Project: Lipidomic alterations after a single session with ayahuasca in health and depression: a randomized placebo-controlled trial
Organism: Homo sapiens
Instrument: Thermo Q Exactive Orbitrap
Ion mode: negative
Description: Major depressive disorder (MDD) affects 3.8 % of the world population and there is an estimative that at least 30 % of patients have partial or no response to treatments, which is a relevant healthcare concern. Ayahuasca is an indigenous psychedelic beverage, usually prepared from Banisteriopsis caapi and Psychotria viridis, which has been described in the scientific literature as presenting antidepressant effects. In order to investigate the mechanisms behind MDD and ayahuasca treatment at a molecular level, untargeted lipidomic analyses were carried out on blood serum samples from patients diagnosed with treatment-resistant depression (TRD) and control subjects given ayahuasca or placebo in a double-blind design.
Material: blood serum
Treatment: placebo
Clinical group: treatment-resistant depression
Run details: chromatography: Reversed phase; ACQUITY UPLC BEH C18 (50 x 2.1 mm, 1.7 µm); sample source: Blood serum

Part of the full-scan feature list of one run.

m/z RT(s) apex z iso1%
130.9573 4 2.0e5 - -
283.9709 6 8.4e4 - -
126.9956 6 7.8e4 - -
115.9207 7 7.9e4 - -
426.8796 9 4.0e5 - -
350.8990 9 9.5e4 - -
339.3266 9 9.4e4 - -
213.0769 9 8.3e4 - -
229.0717 9 7.8e4 - -
252.9243 9 1.6e5 - -
194.9278 9 1.0e5 - -
465.4312 9 9.7e4 - -
262.9534 9 9.7e4 - -
301.1656 9 9.4e4 - -
532.8886 9 7.8e4 - -
252.9149 10 4.2e5 - -
340.9306 10 2.3e5 - -
216.9093 10 2.1e5 - -
152.9862 10 1.6e5 - -
418.9076 10 1.3e5 - -
234.9138 10 1.1e5 - -
289.0933 10 8.6e4 - -
261.0617 10 8.3e4 - -
563.9967 10 7.9e4 - -
163.0249 11 1.9e5 - -
191.0197 11 1.4e5 - -
212.8348 11 1.1e5 - -
233.0666 11 9.5e4 - -
205.0355 11 8.3e4 - -
203.0195 11 7.8e4 - -
223.7983 12 1.8e5 - -
125.8997 12 1.8e5 - -
127.8973 12 9.5e4 - -
504.8570 12 9.5e4 - -
261.1343 12 8.2e4 - -
334.8636 12 9.9e4 - -
199.0528 12 9.7e4 - -
145.0870 12 9.0e4 - -
301.1294 12 7.8e4 - -
412.8403 13 7.9e4 - -
116.9346 13 7.9e4 - -
154.9187 13 7.9e4 - -
311.2956 14 8.2e4 - -
389.1818 14 8.0e4 - -
288.9156 14 3.9e5 - -
286.9287 15 1.6e5 - -
327.2539 15 8.6e4 - -
115.0037 15 8.2e4 - -
401.2181 15 8.0e4 - -
214.8327 16 1.4e5 - -
373.8649 16 1.3e5 - -
522.8408 16 2.4e5 - -
171.0200 16 9.5e4 - -
216.0088 16 8.6e4 - -
197.0820 16 8.3e4 - -
350.8726 16 7.9e4 - -
410.8173 16 7.6e4 - -
286.9251 17 1.3e5 - -
127.0765 17 9.6e4 - -
147.9466 17 9.1e4 - -
329.9587 18 1.5e5 - -
427.8526 18 9.3e4 - -
573.8048 18 8.3e4 - -
316.8861 19 9.9e4 - -
600.8184 19 8.2e4 - -
388.8796 19 9.2e4 - -
347.8782 20 3.4e5 - -
450.8435 20 1.1e5 - -
379.0549 20 8.4e4 - -
503.8330 20 7.8e4 - -
276.9685 20 7.6e4 - -
492.8488 21 1.5e5 - -
574.8031 21 8.8e4 - -
630.7435 22 1.2e5 - -
413.8241 22 9.7e4 - -
345.1556 22 8.5e4 - -
550.7692 22 3.2e5 1 44
432.8323 22 2.2e5 - -
502.8338 22 1.6e5 - -
446.8608 22 1.3e5 - -
467.3056 22 1.2e5 - -
504.8305 22 1.1e5 - -
689.7127 22 9.3e4 - -
358.9517 23 2.4e5 - -
490.8515 23 2.4e5 - -
394.8636 23 1.3e5 - -
227.0928 23 9.0e4 - -
172.9501 24 1.0e5 - -
414.8711 24 3.7e5 1 22
406.9363 24 2.8e5 - -
426.8529 24 2.7e5 - -
125.9002 24 2.3e5 - -
490.8014 24 1.2e5 - -
552.7665 24 1.0e5 - -
568.8286 24 8.2e4 - -
408.9331 25 1.5e5 - -
494.8282 25 1.3e5 - -
285.2073 25 8.7e4 - -
353.8569 25 8.7e4 - -
472.8421 25 8.3e4 - -
271.2281 25 8.1e4 - -
467.3132 25 7.9e4 - -
688.7133 26 1.5e5 - -
766.6902 26 1.2e5 1 44
315.9353 26 1.0e5 - -
550.8598 26 8.7e4 - -
564.9939 26 8.6e4 - -
310.9566 26 7.7e4 - -
377.0036 26 7.6e4 - -
402.9952 27 7.6e4 - -
236.9532 27 2.9e5 - -
295.9203 28 4.6e5 - -
470.8282 28 1.2e5 - -
350.8502 28 1.1e5 - -
393.9042 29 3.6e5 - -
237.9503 29 1.8e5 - -
451.2919 29 1.1e5 - -
453.8725 29 8.4e4 - -
610.7897 30 1.0e5 - -
214.9687 30 9.0e4 - -
471.8827 30 1.4e5 - -
470.8850 31 1.7e5 - -
394.9039 31 8.4e4 - -
451.8750 32 2.3e5 - -
572.8053 32 2.0e5 - -
547.8631 32 1.9e5 - -
376.9441 32 1.5e5 - -
452.8732 32 1.2e5 - -
436.8584 32 9.5e4 - -
529.8521 32 8.0e4 - -
392.8510 32 7.8e4 - -
188.8976 33 2.0e5 - -
190.8946 33 1.6e5 - -
433.9553 33 1.4e5 - -
230.9348 33 1.0e5 - -
172.9656 33 1.0e5 - -
434.8613 33 5.0e5 - -
385.9707 33 1.7e5 - -
141.0111 33 1.1e5 - -
458.0103 34 1.3e5 - -
316.9254 34 1.1e5 - -
278.0007 35 3.7e5 - -
130.9922 35 2.0e5 - -
218.9634 35 1.0e5 - -
125.9002 36 2.0e5 - -
435.8609 36 1.5e5 - -
489.2479 36 1.2e5 - -
452.0724 36 9.6e4 - -
307.9932 37 3.1e5 - -
546.2592 37 1.6e5 - -
356.9769 37 1.0e5 - -
534.8205 37 8.4e4 - -
158.9754 38 1.6e5 - -
512.8386 38 1.6e5 - -
654.8085 38 9.7e4 - -
405.2861 38 8.4e4 - -
225.7960 38 8.3e4 - -
209.9691 38 3.0e5 - -
336.9099 40 1.1e5 - -
289.0024 41 1.3e5 - -
332.8840 41 1.2e5 - -
376.8914 41 1.1e5 - -
169.9288 41 5.1e5 - -
396.9306 41 2.4e5 - -
141.0111 41 2.2e5 - -
336.0398 41 1.4e5 2 42
255.9604 41 1.2e5 - -
115.9206 41 1.1e5 - -
414.8871 42 2.3e5 - -
276.9432 42 1.2e5 - -
148.9701 42 1.1e5 - -
381.0093 42 9.1e4 - -
143.9914 43 1.1e5 - -
442.8667 43 5.1e5 - -
270.8986 43 5.0e5 - -
430.9913 43 2.2e5 - -
140.9129 43 1.7e5 - -
282.9712 44 5.0e5 - -
181.0004 44 2.1e5 - -
167.8367 44 1.8e5 - -
579.8653 45 4.6e5 - -
194.9275 45 4.4e5 - -
254.8823 45 3.8e5 - -
525.0708 45 3.7e5 - -
691.9741 45 3.0e5 - -
189.0404 45 1.9e5 - -
189.0769 45 1.8e5 - -
147.9685 45 1.5e5 - -
136.8630 45 1.5e5 - -
141.0920 45 1.4e5 - -
663.9432 45 5.1e5 - -
607.8967 45 5.0e5 - -
173.0818 45 5.0e5 - -
361.9212 45 4.9e5 - -
390.9499 45 4.8e5 - -
140.9863 45 4.6e5 - -
281.8973 45 4.5e5 - -
252.8835 45 4.2e5 - -
647.9482 45 3.9e5 - -
159.0663 45 3.9e5 - -
